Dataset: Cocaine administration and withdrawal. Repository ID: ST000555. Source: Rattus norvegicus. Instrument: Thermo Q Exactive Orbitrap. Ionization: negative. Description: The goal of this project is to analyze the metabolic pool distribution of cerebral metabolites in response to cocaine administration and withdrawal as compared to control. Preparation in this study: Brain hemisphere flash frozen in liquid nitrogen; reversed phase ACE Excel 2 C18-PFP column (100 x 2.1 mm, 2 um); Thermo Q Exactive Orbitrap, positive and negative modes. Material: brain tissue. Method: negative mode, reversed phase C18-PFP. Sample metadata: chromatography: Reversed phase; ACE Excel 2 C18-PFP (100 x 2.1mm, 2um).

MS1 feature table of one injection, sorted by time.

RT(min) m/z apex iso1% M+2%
5.79 908.9 9.3e3 - -
5.79 940.0 8.2e3 - -
5.80 407.0 2.8e4 - -
5.80 501.4 1.8e4 52 -
5.80 914.2 1.2e4 - -
5.80 730.5 1.2e4 - -
5.80 986.9 1.1e4 78 -
5.80 793.7 1.1e4 - -
5.80 838.6 1.0e4 - -
5.80 797.6 1.0e4 - -
5.80 788.8 1.0e4 - -
5.80 906.7 8.9e3 63 -
5.80 951.7 7.4e3 - -
5.80 845.5 6.4e3 - -
5.80 323.5 6.0e3 - -
5.81 764.5 2.6e4 - -
5.81 789.6 2.6e4 - -
5.81 676.4 2.2e4 - -
5.81 836.7 2.1e4 - -
5.81 282.5 1.6e4 - -
5.81 847.9 1.6e4 - -
5.81 885.9 1.5e4 - -
5.81 924.8 1.5e4 - -
5.81 950.2 1.2e4 - -
5.81 964.6 1.2e4 - -
5.81 855.4 1.1e4 - -
5.81 440.9 1.1e4 - -
5.81 161.1 1.1e4 - -
5.81 923.7 1.0e4 - -
5.81 663.7 8.3e3 - -
5.81 421.4 7.9e3 - -
5.81 437.5 7.1e3 - -
5.81 782.5 7.1e3 - -
5.81 449.5 6.8e3 - -
5.81 914.4 2.1e4 - -
5.81 959.8 1.9e4 - -
5.81 869.3 1.4e4 - -
5.81 939.3 1.4e4 - -
5.81 775.7 1.3e4 - -
5.81 309.3 1.3e4 - -
5.81 879.6 1.2e4 - -
5.81 856.6 1.1e4 - -
5.81 817.6 1.1e4 - -
5.81 953.5 1.1e4 - -
5.81 622.7 1.0e4 - -
5.81 806.5 9.9e3 - -
5.81 893.4 9.3e3 - -
5.81 965.9 9.0e3 - -
5.81 534.4 8.9e3 - -
5.81 988.8 8.9e3 - -
5.81 792.5 7.4e3 - -
5.81 682.6 6.3e3 - -
5.81 784.5 6.2e3 - -
5.82 918.2 2.1e4 91 -
5.82 850.5 2.1e4 - -
5.82 704.7 2.1e4 - -
5.82 971.9 2.0e4 - -
5.82 840.0 1.5e4 - -
5.82 926.3 1.3e4 - -
5.82 821.5 9.1e3 - -
5.82 961.7 9.0e3 60 -
5.82 968.4 8.5e3 - -
5.82 814.3 7.3e3 - -
5.82 976.2 6.6e3 - -
5.82 885.3 6.3e3 - -
5.82 806.2 6.2e3 - -
5.83 886.6 2.5e4 - -
5.83 656.7 2.3e4 - -
5.83 978.9 2.2e4 - -
5.83 954.4 1.4e4 - -
5.83 825.7 1.1e4 - -
5.83 708.5 1.1e4 - -
5.83 577.7 7.6e3 - -
5.83 964.1 7.5e3 - -
5.83 768.9 6.4e3 - -
5.83 589.7 6.2e3 - -
5.83 372.1 6.0e3 - -
5.83 587.6 1.8e4 - -
5.83 940.4 1.7e4 72 -
5.83 383.2 1.3e4 - -
5.83 911.6 1.3e4 - -
5.83 678.7 1.3e4 - -
5.83 327.2 1.1e4 - -
5.83 944.6 1.1e4 84 -
5.83 933.2 1.1e4 - -
5.83 854.8 1.1e4 - -
5.83 909.2 1.0e4 - -
5.83 349.6 9.7e3 - -
5.83 946.2 8.7e3 - -
5.83 842.8 7.8e3 - -
5.83 642.9 7.3e3 - -
5.83 201.1 6.8e3 - -
5.83 984.1 6.7e3 - -
5.84 538.6 2.8e4 - -
5.84 291.3 2.3e4 21 -
5.84 810.2 2.1e4 - -
5.84 882.3 2.0e4 - -
5.84 985.3 1.3e4 - -
5.84 910.1 1.2e4 - -
5.84 879.2 1.2e4 - -
5.84 820.0 1.0e4 - -
5.84 965.5 9.9e3 - -
5.84 824.6 8.8e3 - -
5.84 813.8 8.7e3 - -
5.84 360.5 8.7e3 - -
5.84 569.8 8.3e3 - -
5.84 651.7 7.2e3 - -
5.84 798.9 7.0e3 - -
5.84 750.8 6.4e3 - -
5.84 474.6 6.4e3 - -
5.84 784.7 6.2e3 - -
5.85 396.2 1.7e4 - -
5.85 394.1 1.6e4 - -
5.85 686.7 1.5e4 - -
5.85 556.0 1.4e4 - -
5.85 931.6 1.2e4 - -
5.85 856.0 1.0e4 - -
5.85 352.6 9.1e3 - -
5.86 627.4 2.5e4 - -
5.86 392.9 1.9e4 - -
5.86 619.3 1.6e4 - -
5.86 960.7 1.4e4 - -
5.86 397.4 1.2e4 - -
5.86 143.1 1.1e4 - -
5.86 689.0 1.0e4 - -
5.86 763.5 9.3e3 - -
5.86 273.1 9.2e3 - -
5.86 977.2 8.1e3 - -
5.86 448.5 6.0e3 - -
5.86 838.8 5.9e3 - -
5.86 540.6 5.8e3 - -
5.86 675.3 3.6e4 - -
5.86 786.4 3.3e4 45 22
5.86 898.1 3.1e4 - -
5.86 693.4 2.5e4 - -
5.86 900.3 2.2e4 - -
5.86 752.5 1.6e4 24 -
5.86 871.4 1.4e4 - -
5.86 992.9 1.1e4 - -
5.86 679.8 1.1e4 - -
5.86 555.6 7.5e3 - -
5.86 416.4 6.0e3 - -
5.87 886.1 2.0e4 - -
5.87 882.0 1.7e4 - -
5.87 840.4 1.5e4 81 -
5.87 894.4 1.4e4 - -
5.87 851.4 1.2e4 - -
5.87 906.3 1.2e4 79 -
5.87 341.4 1.1e4 - -
5.87 709.6 9.7e3 - -
5.87 808.5 9.5e3 - -
5.87 441.5 9.2e3 - -
5.87 846.7 9.1e3 - -
5.87 934.1 8.7e3 - -
5.87 250.5 8.6e3 - -
5.87 785.7 7.9e3 - -
5.87 989.5 6.4e3 - -
5.87 768.4 6.3e3 - -
5.88 980.7 3.5e4 50 24
5.88 878.4 2.2e4 - -
5.88 915.3 2.1e4 - -
5.88 700.6 1.6e4 - -
5.88 952.3 1.4e4 - -
5.88 356.3 1.1e4 - -
5.88 933.5 9.1e3 - -
5.88 477.7 7.8e3 - -
5.88 679.3 7.2e3 - -
5.88 683.9 6.1e3 - -
5.89 903.3 3.3e4 79 -
5.89 901.2 2.8e4 - -
5.89 629.9 1.9e4 - -
5.89 923.9 1.4e4 - -
5.89 628.5 1.4e4 - -
5.89 945.1 1.3e4 - -
5.89 952.9 1.2e4 - -
5.89 602.5 1.1e4 - -
5.89 941.5 1.1e4 - -
5.89 747.7 1.1e4 - -
5.89 813.8 9.2e3 - -
5.89 552.8 8.0e3 - -
5.89 669.5 7.3e3 - -
5.89 697.5 6.0e3 - -
5.89 958.2 3.3e4 - -
5.89 685.6 3.1e4 - -
5.89 899.2 2.4e4 - -
5.89 657.2 1.5e4 - -
5.89 994.8 1.2e4 - -
5.89 935.4 1.1e4 - -
5.89 619.9 9.9e3 - -
5.89 946.7 8.8e3 - -
5.89 842.2 8.8e3 - -
5.90 886.5 3.3e4 - -
5.90 978.9 2.1e4 83 -
5.90 925.3 2.0e4 - -
5.90 954.8 1.5e4 - -
5.90 932.2 1.4e4 - -
5.90 706.6 1.2e4 - -
5.90 705.6 1.1e4 - -
5.90 837.6 1.1e4 - -
5.90 855.3 9.9e3 - -
